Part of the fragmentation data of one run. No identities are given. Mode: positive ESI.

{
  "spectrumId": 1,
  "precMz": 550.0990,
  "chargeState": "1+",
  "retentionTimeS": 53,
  "mz_values": [112.0994, 146.0600, 188.0706, 189.0737, 205.0972, 302.0188, 346.0094],
  "intensity_values": [6, 18, 100, 4, 31, 8, 6]
}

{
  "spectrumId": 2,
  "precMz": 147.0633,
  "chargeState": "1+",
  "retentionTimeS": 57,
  "mz_values": [91.0543, 118.0651, 119.0685, 147.0636],
  "intensity_values": [7, 100, 18, 7]
}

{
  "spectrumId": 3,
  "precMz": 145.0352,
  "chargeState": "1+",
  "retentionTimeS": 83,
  "mz_values": [84.9598, 97.0076, 102.0552, 118.0650, 122.0192],
  "intensity_values": [17, 8, 4, 28, 100]
}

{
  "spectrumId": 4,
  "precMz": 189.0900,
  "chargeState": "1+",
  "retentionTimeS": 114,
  "mz_values": [56.0499, 102.0550, 146.0596, 147.0639, 189.0869],
  "intensity_values": [11, 100, 39, 7, 7]
}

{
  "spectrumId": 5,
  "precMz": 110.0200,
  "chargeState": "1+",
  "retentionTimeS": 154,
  "mz_values": [67.0546, 72.9373, 87.0041, 96.0092],
  "intensity_values": [8, 4, 100, 18]
}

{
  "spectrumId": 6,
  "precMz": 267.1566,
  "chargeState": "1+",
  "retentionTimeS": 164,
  "mz_values": [110.8961, 117.0574, 143.0729, 220.8834, 225.9687, 267.1559],
  "intensity_values": [6, 11, 11, 7, 78, 100]
}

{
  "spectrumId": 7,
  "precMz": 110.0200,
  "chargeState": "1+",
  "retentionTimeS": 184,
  "mz_values": [67.0545, 72.9373, 77.9988, 87.0041, 96.0093],
  "intensity_values": [5, 4, 7, 100, 12]
}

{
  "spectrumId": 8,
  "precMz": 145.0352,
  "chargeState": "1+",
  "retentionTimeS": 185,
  "mz_values": [84.9598, 97.0076, 121.9661, 122.0192],
  "intensity_values": [10, 10, 10, 100]
}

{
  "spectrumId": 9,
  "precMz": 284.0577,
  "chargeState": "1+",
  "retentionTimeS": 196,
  "mz_values": [187.0050, 225.0214, 243.0315, 261.0419],
  "intensity_values": [12, 12, 4, 100]
}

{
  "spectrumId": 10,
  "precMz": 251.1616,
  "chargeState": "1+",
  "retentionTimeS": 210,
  "mz_values": [250.1798, 251.1244, 251.1615, 251.1837],
  "intensity_values": [76, 11, 100, 17]
}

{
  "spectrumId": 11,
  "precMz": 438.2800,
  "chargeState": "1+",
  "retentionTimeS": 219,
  "mz_values": [69.0736, 244.0531, 259.9171, 274.2162, 399.6887, 415.0711, 438.2854],
  "intensity_values": [5, 7, 8, 15, 7, 14, 100]
}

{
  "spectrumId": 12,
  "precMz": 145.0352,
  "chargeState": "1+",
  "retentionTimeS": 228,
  "mz_values": [84.9597, 97.0075, 121.9662, 122.0192],
  "intensity_values": [8, 11, 21, 100]
}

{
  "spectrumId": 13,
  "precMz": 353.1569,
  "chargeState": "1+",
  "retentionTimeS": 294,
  "mz_values": [70.0225, 75.0771, 117.0678, 131.0865, 164.0389, 179.8223, 335.0850, 335.2379, 353.1573],
  "intensity_values": [1, 1, 1, 1, 1, 1, 1, 2, 100]
}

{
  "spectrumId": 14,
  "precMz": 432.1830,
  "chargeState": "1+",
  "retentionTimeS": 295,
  "mz_values": [53.9343, 299.8806, 343.1370, 363.1633, 409.1676],
  "intensity_values": [17, 19, 20, 27, 100]
}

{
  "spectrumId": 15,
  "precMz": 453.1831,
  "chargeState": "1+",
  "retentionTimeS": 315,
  "mz_values": [138.0636, 171.1159, 253.1936, 305.0985, 307.1145, 343.1356, 371.1309, 372.1302, 389.1402, 441.7892, 453.1882],
  "intensity_values": [5, 7, 6, 8, 20, 60, 100, 14, 20, 5, 9]
}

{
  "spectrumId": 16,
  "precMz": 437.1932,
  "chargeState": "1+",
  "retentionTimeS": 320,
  "mz_values": [186.0378, 197.8913, 251.9491, 259.9174, 263.9488, 349.9505, 362.8454, 437.1938],
  "intensity_values": [2, 2, 4, 10, 14, 10, 3, 100]
}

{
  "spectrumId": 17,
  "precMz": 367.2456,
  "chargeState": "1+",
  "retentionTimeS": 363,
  "mz_values": [54.9086, 82.1116, 144.0647, 184.7830, 264.9874, 324.0012, 367.2462],
  "intensity_values": [3, 4, 4, 4, 17, 15, 100]
}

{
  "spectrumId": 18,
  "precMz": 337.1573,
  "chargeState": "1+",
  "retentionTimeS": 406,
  "mz_values": [72.9374, 218.8696, 253.0887, 269.0851, 271.0984, 273.1149, 291.1250, 309.1342, 314.1405],
  "intensity_values": [6, 10, 9, 4, 20, 35, 100, 18, 17]
}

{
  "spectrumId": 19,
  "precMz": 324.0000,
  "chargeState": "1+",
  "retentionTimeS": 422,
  "mz_values": [57.0707, 58.9558, 107.0584, 158.9593, 166.0763, 181.9508, 196.9980, 198.9539, 222.1856, 238.0030, 239.0074, 261.9402, 264.9878, 282.9997, 318.9487, 323.9996],
  "intensity_values": [6, 5, 9, 15, 6, 7, 13, 30, 7, 7, 8, 7, 100, 7, 7, 12]
}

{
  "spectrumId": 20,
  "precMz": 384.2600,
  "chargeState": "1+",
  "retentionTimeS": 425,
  "mz_values": [112.0992, 348.2876, 349.2910],
  "intensity_values": [4, 100, 12]
}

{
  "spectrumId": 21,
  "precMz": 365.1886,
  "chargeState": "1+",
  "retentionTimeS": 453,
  "mz_values": [72.9374, 279.1038, 281.1195, 283.1347, 297.1144, 299.1299, 301.1457, 302.1484, 319.1565, 320.1598, 324.1614, 337.1669, 342.1732],
  "intensity_values": [7, 17, 33, 12, 7, 29, 100, 9, 93, 8, 5, 9, 4]
}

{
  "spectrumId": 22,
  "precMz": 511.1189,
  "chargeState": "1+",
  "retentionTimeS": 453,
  "mz_values": [169.0810, 187.9342, 208.8823, 226.8945, 281.1209, 301.1464, 389.0694, 391.0868, 429.0668, 447.0764, 448.0810, 465.0872],
  "intensity_values": [4, 4, 4, 5, 5, 8, 5, 22, 15, 100, 9, 35]
}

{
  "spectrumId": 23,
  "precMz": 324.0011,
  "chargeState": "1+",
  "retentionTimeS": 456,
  "mz_values": [82.0112, 107.0580, 129.9324, 134.0036, 158.9592, 169.0779, 181.9510, 182.9947, 196.9989, 198.9542, 212.9702, 238.0005, 239.0086, 264.9879, 282.9989, 300.0618, 301.0575, 324.0009],
  "intensity_values": [5, 9, 6, 6, 9, 6, 14, 7, 13, 28, 11, 7, 19, 100, 7, 12, 10, 26]
}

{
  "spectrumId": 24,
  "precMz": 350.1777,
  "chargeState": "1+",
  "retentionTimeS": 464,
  "mz_values": [72.9375, 305.1191, 307.1352, 309.1508, 310.1547, 325.1454, 327.1616, 328.1643],
  "intensity_values": [7, 10, 52, 90, 9, 13, 100, 12]
}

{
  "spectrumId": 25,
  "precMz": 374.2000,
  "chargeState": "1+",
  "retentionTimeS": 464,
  "mz_values": [302.2449, 303.2486, 338.2213],
  "intensity_values": [100, 10, 4]
}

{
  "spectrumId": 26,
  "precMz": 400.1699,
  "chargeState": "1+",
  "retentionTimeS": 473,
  "mz_values": [57.0704, 238.8792, 311.2936, 359.1667],
  "intensity_values": [6, 5, 100, 31]
}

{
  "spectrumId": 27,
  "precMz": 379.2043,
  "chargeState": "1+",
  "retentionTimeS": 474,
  "mz_values": [293.1190, 295.1361, 297.1525, 311.1300, 313.1458, 315.1613, 316.1638, 333.1725, 334.1733, 335.1576, 337.1718, 338.1767, 351.1801],
  "intensity_values": [18, 24, 7, 6, 19, 100, 5, 62, 6, 5, 23, 7, 6]
}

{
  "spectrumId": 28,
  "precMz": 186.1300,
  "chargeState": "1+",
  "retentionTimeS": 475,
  "mz_values": [62.9297, 88.0216, 89.0460, 116.1072, 121.9663, 122.9644, 131.9741, 186.1278],
  "intensity_values": [7, 15, 6, 8, 35, 28, 7, 100]
}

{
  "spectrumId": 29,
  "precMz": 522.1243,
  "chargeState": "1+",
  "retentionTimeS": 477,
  "mz_values": [331.1334, 333.1515, 335.1667, 335.2030, 336.1698, 481.0944, 499.1095],
  "intensity_values": [4, 21, 100, 6, 13, 5, 8]
}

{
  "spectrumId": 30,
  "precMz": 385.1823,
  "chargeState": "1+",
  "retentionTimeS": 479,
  "mz_values": [55.9349, 61.9757, 70.9580, 72.9374, 90.9481, 225.0350, 227.0368, 246.8391, 385.1826],
  "intensity_values": [10, 5, 6, 21, 5, 6, 8, 5, 100]
}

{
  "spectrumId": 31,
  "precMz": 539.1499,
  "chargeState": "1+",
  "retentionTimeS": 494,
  "mz_values": [96.9898, 100.0806, 124.1586, 189.1526, 200.8146, 222.1174, 309.1504, 327.1606, 329.1757, 394.3060, 419.1164, 457.0958, 475.1071, 476.1082, 493.1194],
  "intensity_values": [5, 5, 6, 6, 7, 7, 10, 8, 13, 8, 12, 14, 100, 10, 26]
}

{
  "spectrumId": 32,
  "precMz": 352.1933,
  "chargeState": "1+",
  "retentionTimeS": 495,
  "mz_values": [70.9581, 72.9374, 90.9478, 307.1348, 309.1505, 310.1547, 311.1656, 325.1462, 327.1615, 329.1770, 330.1811, 347.1882, 348.1908],
  "intensity_values": [4, 9, 8, 32, 47, 5, 16, 9, 31, 100, 10, 55, 4]
}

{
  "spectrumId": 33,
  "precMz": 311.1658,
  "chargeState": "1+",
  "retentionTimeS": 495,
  "mz_values": [71.0858, 72.9373, 90.9480, 91.0080, 162.0992, 165.0361, 167.0963, 173.8130, 198.9983, 236.0456, 257.0826, 270.2793, 307.1365, 309.1505, 311.1669],
  "intensity_values": [8, 29, 8, 6, 6, 10, 5, 6, 6, 6, 7, 100, 53, 65, 10]
}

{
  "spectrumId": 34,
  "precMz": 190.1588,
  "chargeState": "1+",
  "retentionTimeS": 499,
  "mz_values": [58.9962, 74.9226, 85.0017, 98.0741, 149.0234, 149.9408, 167.0552, 167.9507, 190.1589],
  "intensity_values": [3, 3, 3, 3, 30, 4, 7, 4, 100]
}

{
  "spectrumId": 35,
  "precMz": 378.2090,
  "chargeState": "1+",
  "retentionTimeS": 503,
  "mz_values": [72.9373, 90.9477, 257.0832, 333.1515, 335.1664, 336.1717, 337.1823, 338.1841, 353.1776, 355.1931, 356.1974],
  "intensity_values": [5, 5, 4, 11, 50, 5, 100, 11, 10, 87, 7]
}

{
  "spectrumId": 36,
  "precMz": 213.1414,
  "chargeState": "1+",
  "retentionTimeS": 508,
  "mz_values": [90.9033, 131.9298, 149.9404, 167.9506, 172.9563, 213.1418],
  "intensity_values": [11, 38, 100, 7, 6, 13]
}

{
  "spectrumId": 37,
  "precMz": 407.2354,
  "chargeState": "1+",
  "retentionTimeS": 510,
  "mz_values": [321.1504, 323.1659, 325.1800, 339.1641, 341.1782, 343.1928, 344.1955, 361.2036, 366.2070],
  "intensity_values": [25, 42, 27, 7, 33, 100, 8, 47, 4]
}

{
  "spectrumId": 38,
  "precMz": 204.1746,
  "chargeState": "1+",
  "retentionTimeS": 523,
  "mz_values": [72.9374, 113.9637, 131.9742, 154.9902, 204.1747],
  "intensity_values": [8, 100, 53, 9, 41]
}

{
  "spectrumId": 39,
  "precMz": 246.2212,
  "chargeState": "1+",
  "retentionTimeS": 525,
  "mz_values": [54.9141, 95.0609, 124.0870, 246.2217],
  "intensity_values": [3, 2, 33, 100]
}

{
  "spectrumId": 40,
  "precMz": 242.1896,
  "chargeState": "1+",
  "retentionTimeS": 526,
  "mz_values": [73.9447, 78.9832, 242.1908],
  "intensity_values": [4, 3, 100]
}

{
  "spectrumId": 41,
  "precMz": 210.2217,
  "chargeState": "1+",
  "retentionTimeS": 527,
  "mz_values": [83.0858, 117.9596, 119.9568, 128.9508, 134.1382, 146.9612, 152.0070, 155.9752, 210.2217],
  "intensity_values": [4, 3, 5, 63, 3, 50, 4, 5, 100]
}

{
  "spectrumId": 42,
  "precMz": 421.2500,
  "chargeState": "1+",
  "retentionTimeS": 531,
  "mz_values": [335.1647, 337.1832, 339.1984, 355.1932, 357.2088, 358.2107, 375.2202],
  "intensity_values": [27, 23, 15, 25, 100, 6, 44]
}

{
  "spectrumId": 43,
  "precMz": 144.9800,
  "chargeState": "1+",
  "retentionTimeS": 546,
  "mz_values": [62.9295, 103.9556, 121.9662],
  "intensity_values": [20, 10, 100]
}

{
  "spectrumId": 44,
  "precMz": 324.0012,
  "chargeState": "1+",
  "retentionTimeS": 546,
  "mz_values": [96.8751, 107.0583, 112.9299, 115.0734, 158.9585, 171.0784, 181.9506, 193.8129, 196.9982, 198.9541, 212.9704, 239.0091, 251.9790, 264.9880, 280.0108, 281.9899, 282.9984, 324.0020],
  "intensity_values": [6, 7, 7, 6, 23, 5, 6, 6, 12, 26, 12, 8, 7, 100, 9, 7, 9, 29]
}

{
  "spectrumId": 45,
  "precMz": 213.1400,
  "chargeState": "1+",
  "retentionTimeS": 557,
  "mz_values": [90.9032, 129.0481, 131.9297, 145.0428, 149.9403, 167.9507, 172.9566, 195.1313, 213.1411],
  "intensity_values": [9, 8, 28, 4, 100, 5, 5, 10, 45]
}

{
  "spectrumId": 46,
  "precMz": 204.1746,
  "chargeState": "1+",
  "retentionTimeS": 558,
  "mz_values": [72.9373, 113.9636, 131.9742, 154.9906, 204.1745],
  "intensity_values": [7, 100, 40, 8, 37]
}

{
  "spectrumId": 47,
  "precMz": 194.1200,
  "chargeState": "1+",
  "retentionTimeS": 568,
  "mz_values": [58.0656, 135.0438, 148.9770, 166.1221, 176.1428, 194.1174],
  "intensity_values": [21, 57, 15, 4, 4, 100]
}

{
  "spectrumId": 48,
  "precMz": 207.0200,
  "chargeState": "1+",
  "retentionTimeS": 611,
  "mz_values": [115.9641, 133.9745, 184.0013],
  "intensity_values": [100, 38, 11]
}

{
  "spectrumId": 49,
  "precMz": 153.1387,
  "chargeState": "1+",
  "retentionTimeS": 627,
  "mz_values": [50.9191, 87.9767, 88.0043, 89.0021, 90.0010, 98.0073, 100.0139, 101.0109, 110.0160, 117.9594, 153.1387],
  "intensity_values": [3, 4, 9, 31, 3, 19, 7, 5, 6, 7, 100]
}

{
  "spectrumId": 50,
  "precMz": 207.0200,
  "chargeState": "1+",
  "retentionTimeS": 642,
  "mz_values": [115.9641, 116.9717, 133.9745, 165.9907, 184.0008],
  "intensity_values": [100, 7, 40, 8, 14]
}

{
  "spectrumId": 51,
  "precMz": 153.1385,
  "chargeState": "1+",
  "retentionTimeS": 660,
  "mz_values": [89.0019, 89.0069, 97.0095, 98.0072, 100.0139, 101.0110, 109.0187, 109.1011, 117.9588, 132.0484, 153.1385],
  "intensity_values": [24, 4, 10, 26, 9, 10, 5, 5, 6, 5, 100]
}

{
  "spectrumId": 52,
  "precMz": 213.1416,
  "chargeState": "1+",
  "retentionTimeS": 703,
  "mz_values": [86.8780, 90.9030, 129.0478, 131.9297, 145.0429, 146.1039, 149.9404, 179.0995, 195.1318, 197.1104, 213.1417],
  "intensity_values": [2, 2, 16, 12, 36, 2, 32, 4, 16, 9, 100]
}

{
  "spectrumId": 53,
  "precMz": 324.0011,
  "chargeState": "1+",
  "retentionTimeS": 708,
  "mz_values": [112.9297, 158.9589, 181.9513, 196.9379, 196.9982, 198.9537, 212.9694, 238.0014, 239.0090, 251.9804, 264.9880, 265.9908, 281.9917, 282.9983, 324.0026],
  "intensity_values": [5, 18, 12, 5, 21, 25, 14, 12, 14, 5, 100, 4, 6, 9, 24]
}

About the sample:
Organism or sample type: Rattus norvegicus
Instrument: Q Exactive
Preparation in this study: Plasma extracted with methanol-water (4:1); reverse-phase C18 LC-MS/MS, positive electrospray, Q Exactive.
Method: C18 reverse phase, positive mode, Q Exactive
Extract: methanol-water (4:1)
Latitude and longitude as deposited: 40.10 N, 102.50 W
Treatment: control diet
Material: blood plasma
Time: day 60
Strain: Sprague-Dawley
Light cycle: normal light-dark
Dataset: ONR Primary - Rat - plasma
